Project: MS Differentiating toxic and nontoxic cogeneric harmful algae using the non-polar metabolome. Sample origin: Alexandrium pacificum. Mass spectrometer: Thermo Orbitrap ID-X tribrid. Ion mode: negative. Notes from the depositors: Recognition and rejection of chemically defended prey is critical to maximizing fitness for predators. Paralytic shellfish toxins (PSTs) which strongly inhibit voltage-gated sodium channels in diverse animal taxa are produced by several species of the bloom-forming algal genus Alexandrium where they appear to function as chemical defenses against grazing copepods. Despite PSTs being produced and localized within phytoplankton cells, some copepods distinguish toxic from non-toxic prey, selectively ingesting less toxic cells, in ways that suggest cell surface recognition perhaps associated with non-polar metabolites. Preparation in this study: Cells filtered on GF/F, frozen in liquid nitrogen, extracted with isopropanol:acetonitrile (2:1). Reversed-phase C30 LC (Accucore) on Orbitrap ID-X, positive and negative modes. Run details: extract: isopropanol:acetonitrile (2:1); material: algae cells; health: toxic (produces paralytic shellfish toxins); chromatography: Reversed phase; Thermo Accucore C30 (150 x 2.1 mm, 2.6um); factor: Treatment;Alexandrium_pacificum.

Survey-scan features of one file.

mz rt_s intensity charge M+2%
856.712 410 1.3e5 - -
1027.757 410 1.3e5 - -
607.603 410 1.2e5 - -
1026.754 410 1.2e5 - -
738.625 410 1.1e5 1 -
827.677 411 6.5e5 1 -
717.713 411 6.5e5 1 14
1005.756 411 6.3e5 1 35
684.547 411 5.8e5 - -
231.932 411 2.4e5 - -
957.683 411 1.4e5 1 -
1266.067 411 1.4e5 - -
711.559 411 1.2e5 - -
593.587 411 1.1e5 - -
495.479 411 1.1e5 - -
1051.746 411 5.9e5 1 24
747.724 411 3.3e5 1 20
978.713 411 2.0e5 - -
845.797 411 1.9e5 1 -
775.755 411 1.8e5 - -
765.619 411 1.7e5 1 -
789.771 411 1.3e5 1 -
1349.826 411 1.3e5 1 -
805.657 411 1.3e5 - -
1007.697 411 1.2e5 1 -
1171.733 412 6.5e5 1 22
1027.725 412 4.2e5 1 -
1618.405 412 3.8e5 1 88
607.578 412 3.2e5 1 -
1196.842 412 2.3e5 1 -
1617.405 412 2.3e5 - -
1057.712 412 1.9e5 1 -
787.755 412 1.7e5 1 -
805.766 412 1.4e5 - -
926.722 412 4.7e5 1 21
1177.793 412 2.0e5 1 -
1335.878 412 1.9e5 1 -
1222.857 413 4.6e5 1 35
1083.736 413 1.6e5 1 -
1107.746 413 1.2e5 - -
